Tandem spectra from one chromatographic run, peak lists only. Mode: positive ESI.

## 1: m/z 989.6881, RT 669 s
DOMINANT, 20-100%: 989.690
MINOR, 0-5%: 157.102 337.109 667.457 667.793 668.448

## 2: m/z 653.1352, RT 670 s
DOMINANT, 20-100%: 87.045 108.086 117.091 157.122 175.135 337.107 389.252 447.295 505.334 621.422

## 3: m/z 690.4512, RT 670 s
DOMINANT, 20-100%: 667.454 667.789 668.124 668.457
INTERMEDIATE, 5-20%: 668.788 686.799 687.134 687.464
MINOR, 0-5%: 669.126

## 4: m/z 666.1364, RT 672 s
DOMINANT, 20-100%: 389.251 409.270 438.286 447.296 467.308 495.268 496.271 505.335 551.329 621.420

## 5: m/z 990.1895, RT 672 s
DOMINANT, 20-100%: 990.188
MINOR, 0-5%: 667.456 667.803 668.118

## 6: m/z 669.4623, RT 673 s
DOMINANT, 20-100%: 667.454 667.789

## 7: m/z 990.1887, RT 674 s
DOMINANT, 20-100%: 990.190
MINOR, 0-5%: 99.081 621.412 667.466 667.779 668.123 668.459 685.439

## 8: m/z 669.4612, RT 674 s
DOMINANT, 20-100%: 667.455 667.789

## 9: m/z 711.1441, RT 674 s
DOMINANT, 20-100%: 667.456 667.791 711.143
INTERMEDIATE, 5-20%: 642.451 668.120 668.461 709.167
MINOR, 0-5%: 233.076 687.134 708.165

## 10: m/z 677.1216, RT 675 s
DOMINANT, 20-100%: 365.137 677.120
INTERMEDIATE, 5-20%: 337.103 366.140 437.283
MINOR, 0-5%: 233.081 438.289 641.451 661.449 673.781

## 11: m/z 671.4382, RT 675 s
DOMINANT, 20-100%: 667.789 668.123 668.458 668.793
INTERMEDIATE, 5-20%: 667.455 669.127

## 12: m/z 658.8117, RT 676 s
DOMINANT, 20-100%: 380.247 389.252 409.268 409.769 438.288 438.791 447.293 467.309 496.332 525.351

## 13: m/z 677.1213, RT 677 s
DOMINANT, 20-100%: 365.138 677.121
INTERMEDIATE, 5-20%: 337.101 366.140
MINOR, 0-5%: 115.079 380.245 389.254 447.291 661.457 661.780

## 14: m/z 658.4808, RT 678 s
DOMINANT, 20-100%: 117.091 380.246 389.252 409.268 409.771 438.288 438.791 447.293 467.309 496.331

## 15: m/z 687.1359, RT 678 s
DOMINANT, 20-100%: 667.454 667.788 687.136
INTERMEDIATE, 5-20%: 668.123 668.460 685.437
MINOR, 0-5%: 409.266 668.792 669.126

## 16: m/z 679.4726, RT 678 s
DOMINANT, 20-100%: 365.138 676.787 677.119 677.456 677.789
INTERMEDIATE, 5-20%: 337.103 366.143 409.264 661.779 679.465

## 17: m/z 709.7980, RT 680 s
DOMINANT, 20-100%: 365.136 667.454 667.786 686.799 687.136 687.469 687.804 707.170
INTERMEDIATE, 5-20%: 686.462 688.138

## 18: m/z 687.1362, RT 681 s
DOMINANT, 20-100%: 687.137
MINOR, 0-5%: 667.452 667.789 668.123 668.456 685.438

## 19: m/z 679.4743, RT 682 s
DOMINANT, 20-100%: 365.137 676.787 677.122 677.455
INTERMEDIATE, 5-20%: 337.104 409.267 438.288 467.310 496.334 677.786

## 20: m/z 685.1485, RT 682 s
DOMINANT, 20-100%: 447.292 467.308 667.456 667.791 668.120
INTERMEDIATE, 5-20%: 496.330 525.339 615.501 668.462 677.445

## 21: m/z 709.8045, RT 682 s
DOMINANT, 20-100%: 365.137 686.802 687.135 687.470 687.804
INTERMEDIATE, 5-20%: 667.456 667.784 686.462 688.132 707.166

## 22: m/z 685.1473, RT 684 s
DOMINANT, 20-100%: 197.116 389.251 467.307 496.327 496.828 554.371 622.431 667.453 667.789 668.123

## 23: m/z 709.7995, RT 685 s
DOMINANT, 20-100%: 686.802 687.137 687.472 687.804
INTERMEDIATE, 5-20%: 365.137 688.138 708.169
MINOR, 0-5%: 686.456 707.162

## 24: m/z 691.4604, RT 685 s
DOMINANT, 20-100%: 687.472 687.805 688.140 688.475
INTERMEDIATE, 5-20%: 667.452 667.786 668.124 688.809 691.463
MINOR, 0-5%: 687.135

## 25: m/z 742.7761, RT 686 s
DOMINANT, 20-100%: 686.798 687.138 687.469 687.808
INTERMEDIATE, 5-20%: 686.127 688.137 688.475
MINOR, 0-5%: 184.889 226.953 686.729

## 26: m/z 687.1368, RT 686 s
DOMINANT, 20-100%: 686.802 687.137 687.471
MINOR, 0-5%: 686.129 686.463 687.005

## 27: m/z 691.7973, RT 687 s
DOMINANT, 20-100%: 687.806 688.141 688.475 688.810 691.798
INTERMEDIATE, 5-20%: 667.451 667.789 668.126 687.469 689.137

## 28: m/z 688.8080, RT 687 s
DOMINANT, 20-100%: 686.802 687.137

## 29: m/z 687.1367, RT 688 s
DOMINANT, 20-100%: 686.802 687.136 687.471
MINOR, 0-5%: 686.128 686.466

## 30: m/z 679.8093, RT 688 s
DOMINANT, 20-100%: 365.137 380.246 389.252 409.268 438.288 438.789 447.296 467.309 467.810 496.330

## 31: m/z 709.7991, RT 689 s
DOMINANT, 20-100%: 686.802 687.137 687.470 687.807
INTERMEDIATE, 5-20%: 688.139
MINOR, 0-5%: 365.136

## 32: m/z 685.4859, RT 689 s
DOMINANT, 20-100%: 389.252 409.268 438.289 447.294 467.312 496.329 525.354 563.376 679.464 681.910

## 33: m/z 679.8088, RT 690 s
DOMINANT, 20-100%: 365.136 380.247 389.251 409.268 438.289 447.294 467.310 467.809 496.329 525.350

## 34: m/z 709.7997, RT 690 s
DOMINANT, 20-100%: 686.801 687.137 687.471 687.805
INTERMEDIATE, 5-20%: 688.140
MINOR, 0-5%: 365.135 688.476

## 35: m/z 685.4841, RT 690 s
DOMINANT, 20-100%: 380.245 389.250 409.268 438.286 447.295 467.306 496.331 525.347 621.418 679.461

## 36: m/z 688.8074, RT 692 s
DOMINANT, 20-100%: 686.802 687.136

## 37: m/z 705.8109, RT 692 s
DOMINANT, 20-100%: 686.802 687.136 687.471 687.806
INTERMEDIATE, 5-20%: 688.139 705.811
MINOR, 0-5%: 365.138

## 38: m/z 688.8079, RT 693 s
DOMINANT, 20-100%: 686.802 687.136

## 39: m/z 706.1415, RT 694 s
DOMINANT, 20-100%: 686.802 687.137 687.471 687.806 706.147
INTERMEDIATE, 5-20%: 688.142
MINOR, 0-5%: 365.136

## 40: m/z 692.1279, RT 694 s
DOMINANT, 20-100%: 688.140 688.474 688.807 692.131
INTERMEDIATE, 5-20%: 226.951 680.790 687.462 687.804 689.141 690.599

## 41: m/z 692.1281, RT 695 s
DOMINANT, 20-100%: 688.145 688.475 688.807 689.139 692.133
INTERMEDIATE, 5-20%: 158.962 226.950 629.451 687.467 687.804

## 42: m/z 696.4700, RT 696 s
DOMINANT, 20-100%: 233.077 629.454 696.468
INTERMEDIATE, 5-20%: 630.457 680.801 681.475
MINOR, 0-5%: 90.977 226.950 438.796 681.134

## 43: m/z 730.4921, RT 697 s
DOMINANT, 20-100%: 686.805 687.138 687.475 687.803 730.488
INTERMEDIATE, 5-20%: 226.951 705.476 706.145 706.484 706.816

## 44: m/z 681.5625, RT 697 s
DOMINANT, 20-100%: 380.246 389.253 409.268 438.287 438.791 447.295 467.311 496.329 525.352 681.565

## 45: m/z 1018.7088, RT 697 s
DOMINANT, 20-100%: 1018.711
INTERMEDIATE, 5-20%: 226.953 687.130
MINOR, 0-5%: 158.965 686.810 687.476 687.794

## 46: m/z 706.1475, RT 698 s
DOMINANT, 20-100%: 686.802 687.136 687.471 706.148
INTERMEDIATE, 5-20%: 687.805 688.140
MINOR, 0-5%: 365.136

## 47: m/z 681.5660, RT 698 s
DOMINANT, 20-100%: 380.246 389.251 409.268 409.770 438.289 447.293 467.310 467.812 496.330 681.565

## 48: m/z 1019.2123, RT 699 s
DOMINANT, 20-100%: 1019.211
INTERMEDIATE, 5-20%: 686.798 687.140
MINOR, 0-5%: 265.958 687.467

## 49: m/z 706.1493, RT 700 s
DOMINANT, 20-100%: 686.801 687.136 687.473 706.149
INTERMEDIATE, 5-20%: 687.807
MINOR, 0-5%: 365.139 688.139

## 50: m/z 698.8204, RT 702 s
DOMINANT, 20-100%: 696.133 696.466 696.800 697.138
INTERMEDIATE, 5-20%: 226.953 409.269 438.287 496.330 681.125
MINOR, 0-5%: 525.354

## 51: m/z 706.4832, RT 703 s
DOMINANT, 20-100%: 706.484
INTERMEDIATE, 5-20%: 686.800 687.135 687.469
MINOR, 0-5%: 365.136 687.807 688.143

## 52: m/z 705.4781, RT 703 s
DOMINANT, 20-100%: 686.802 687.134 687.473 705.477
INTERMEDIATE, 5-20%: 365.136 687.807 688.138
MINOR, 0-5%: 158.964 226.950 409.270

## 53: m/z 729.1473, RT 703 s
DOMINANT, 20-100%: 686.800 706.147 706.481 706.818 707.156
INTERMEDIATE, 5-20%: 687.133 687.467 705.819 725.594 726.593

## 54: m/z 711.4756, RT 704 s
DOMINANT, 20-100%: 686.802 687.136 687.472 687.805
INTERMEDIATE, 5-20%: 688.136 707.819 708.589 711.478
MINOR, 0-5%: 688.471 708.159

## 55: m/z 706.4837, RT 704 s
DOMINANT, 20-100%: 706.483
INTERMEDIATE, 5-20%: 686.802 687.136
MINOR, 0-5%: 365.137 687.472 687.808 688.139

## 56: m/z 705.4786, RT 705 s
DOMINANT, 20-100%: 686.801 687.135 687.473 705.476
INTERMEDIATE, 5-20%: 365.133 687.806
MINOR, 0-5%: 158.964 226.953 467.311 496.329

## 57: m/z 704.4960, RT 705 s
DOMINANT, 20-100%: 365.137 686.799 687.136 687.474
INTERMEDIATE, 5-20%: 226.951 351.227 467.308 496.328 621.429 687.800

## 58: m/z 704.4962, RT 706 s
DOMINANT, 20-100%: 226.953 365.138 563.383 686.803 687.137 687.466 687.803
INTERMEDIATE, 5-20%: 389.258 409.270 447.292

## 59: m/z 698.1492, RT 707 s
DOMINANT, 20-100%: 351.225 380.247 409.270 438.287 438.791 447.292 467.309 496.331 696.134 696.468

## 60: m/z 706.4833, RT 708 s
DOMINANT, 20-100%: 706.483
MINOR, 0-5%: 686.802 687.134 687.471

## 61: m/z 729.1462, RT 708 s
DOMINANT, 20-100%: 706.147 706.483 706.818 707.152
INTERMEDIATE, 5-20%: 707.487 725.589 726.596
MINOR, 0-5%: 707.807 725.826

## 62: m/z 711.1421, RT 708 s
DOMINANT, 20-100%: 686.802 687.135 707.151 707.488 707.822 711.145
INTERMEDIATE, 5-20%: 687.473 687.805 707.580 708.156

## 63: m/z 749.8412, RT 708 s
DOMINANT, 20-100%: 706.150 706.481 706.818 749.836
INTERMEDIATE, 5-20%: 226.950 467.305 687.122 703.522 707.138 747.495

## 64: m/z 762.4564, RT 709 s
DOMINANT, 20-100%: 226.952 706.151 706.481 706.819 707.148 707.488
INTERMEDIATE, 5-20%: 158.963 687.127 705.817 707.823

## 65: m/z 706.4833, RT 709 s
DOMINANT, 20-100%: 706.483
MINOR, 0-5%: 686.798 687.140

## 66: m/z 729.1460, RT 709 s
DOMINANT, 20-100%: 706.149 706.483 706.818 707.153
INTERMEDIATE, 5-20%: 707.485
MINOR, 0-5%: 707.821 725.494 725.585

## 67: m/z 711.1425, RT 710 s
DOMINANT, 20-100%: 707.155 707.485 707.820 708.154 711.142
INTERMEDIATE, 5-20%: 686.801 687.135 687.474 706.818 707.582

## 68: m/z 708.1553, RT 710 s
DOMINANT, 20-100%: 706.148 706.483

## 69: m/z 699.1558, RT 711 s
DOMINANT, 20-100%: 351.225 380.245 389.252 409.268 438.288 447.291 467.307 496.329 525.349 554.370

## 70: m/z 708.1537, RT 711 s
DOMINANT, 20-100%: 706.148 706.483

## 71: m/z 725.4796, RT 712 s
DOMINANT, 20-100%: 706.150 706.483 706.818 707.152
INTERMEDIATE, 5-20%: 707.487

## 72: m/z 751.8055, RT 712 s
DOMINANT, 20-100%: 703.528 706.148 706.484 706.818 707.150 749.504 749.837 750.172
INTERMEDIATE, 5-20%: 704.530 707.485

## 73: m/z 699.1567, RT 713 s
DOMINANT, 20-100%: 380.246 389.252 409.267 438.289 438.789 447.294 467.309 496.330 496.834 525.350

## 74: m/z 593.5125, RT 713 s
DOMINANT, 20-100%: 593.512
MINOR, 0-5%: 90.976 129.985

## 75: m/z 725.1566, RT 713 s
DOMINANT, 20-100%: 706.150 706.483 706.818 707.152
INTERMEDIATE, 5-20%: 707.488 725.158

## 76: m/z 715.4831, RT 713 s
DOMINANT, 20-100%: 711.814 715.479
INTERMEDIATE, 5-20%: 129.988 226.949 687.134 700.471 712.138 712.475 712.815

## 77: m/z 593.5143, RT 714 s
DOMINANT, 20-100%: 593.512
INTERMEDIATE, 5-20%: 158.963 226.950
MINOR, 0-5%: 90.976 129.987 217.085 337.101

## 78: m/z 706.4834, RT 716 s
DOMINANT, 20-100%: 706.149 706.483 706.818

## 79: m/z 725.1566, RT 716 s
DOMINANT, 20-100%: 706.148 706.483 706.818 707.152 725.160
INTERMEDIATE, 5-20%: 707.487

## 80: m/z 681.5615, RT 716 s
DOMINANT, 20-100%: 337.105 365.134 366.139 681.567
INTERMEDIATE, 5-20%: 80.949 158.966 338.110 380.244 467.803 679.465

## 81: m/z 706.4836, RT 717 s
DOMINANT, 20-100%: 706.149 706.484 706.818

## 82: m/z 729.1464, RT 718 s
DOMINANT, 20-100%: 706.149 706.484 706.817 707.152
INTERMEDIATE, 5-20%: 707.487 725.492 725.831 726.163
MINOR, 0-5%: 707.822

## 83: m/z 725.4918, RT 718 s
DOMINANT, 20-100%: 706.150 706.484 706.817 707.150 725.495
INTERMEDIATE, 5-20%: 707.488

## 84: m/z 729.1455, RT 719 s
DOMINANT, 20-100%: 706.150 706.483 706.818 707.151
INTERMEDIATE, 5-20%: 707.488 725.494 725.830 726.164
MINOR, 0-5%: 707.820 726.500

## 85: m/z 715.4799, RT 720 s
DOMINANT, 20-100%: 715.481
INTERMEDIATE, 5-20%: 158.967 226.952 700.477 700.811 711.812 712.138 712.471
MINOR, 0-5%: 408.261 713.556

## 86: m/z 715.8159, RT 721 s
DOMINANT, 20-100%: 715.816
INTERMEDIATE, 5-20%: 226.951 409.265 700.481
MINOR, 0-5%: 90.978 380.239 438.786 495.324 524.352 701.152

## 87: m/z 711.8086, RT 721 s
DOMINANT, 20-100%: 226.952 706.818 707.823 708.157 708.491 711.808
INTERMEDIATE, 5-20%: 687.143 700.481 707.149 708.822

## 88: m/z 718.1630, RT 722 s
DOMINANT, 20-100%: 715.479 715.814 716.152 716.488
INTERMEDIATE, 5-20%: 226.953 438.290 700.149
MINOR, 0-5%: 467.306 612.410 716.088

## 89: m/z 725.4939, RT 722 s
DOMINANT, 20-100%: 706.149 706.484 706.819 707.151 725.496
INTERMEDIATE, 5-20%: 707.487

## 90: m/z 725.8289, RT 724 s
DOMINANT, 20-100%: 706.149 706.483 706.818 707.151 725.831
INTERMEDIATE, 5-20%: 707.485
MINOR, 0-5%: 724.246

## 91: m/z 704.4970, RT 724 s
DOMINANT, 20-100%: 365.134 389.250 438.290 438.787 447.294 467.814 505.339 679.460 701.142 701.476

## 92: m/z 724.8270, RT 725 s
DOMINANT, 20-100%: 706.149 706.483 706.817 707.154 724.823
INTERMEDIATE, 5-20%: 707.484
MINOR, 0-5%: 226.952

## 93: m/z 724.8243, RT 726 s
DOMINANT, 20-100%: 706.151 706.484 706.815 724.824
INTERMEDIATE, 5-20%: 226.951 707.156 707.493
MINOR, 0-5%: 216.920 707.818

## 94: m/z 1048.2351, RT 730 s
DOMINANT, 20-100%: 1048.231
INTERMEDIATE, 5-20%: 216.921 226.953
MINOR, 0-5%: 158.964

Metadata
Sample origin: Homo sapiens
MS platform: maXis
Sample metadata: method: C18 RP-UHPLC, positive, Bruker maXis Impact; clinical group: pregnant; material: rectal swab; treatment: after probiotic supplement
Study: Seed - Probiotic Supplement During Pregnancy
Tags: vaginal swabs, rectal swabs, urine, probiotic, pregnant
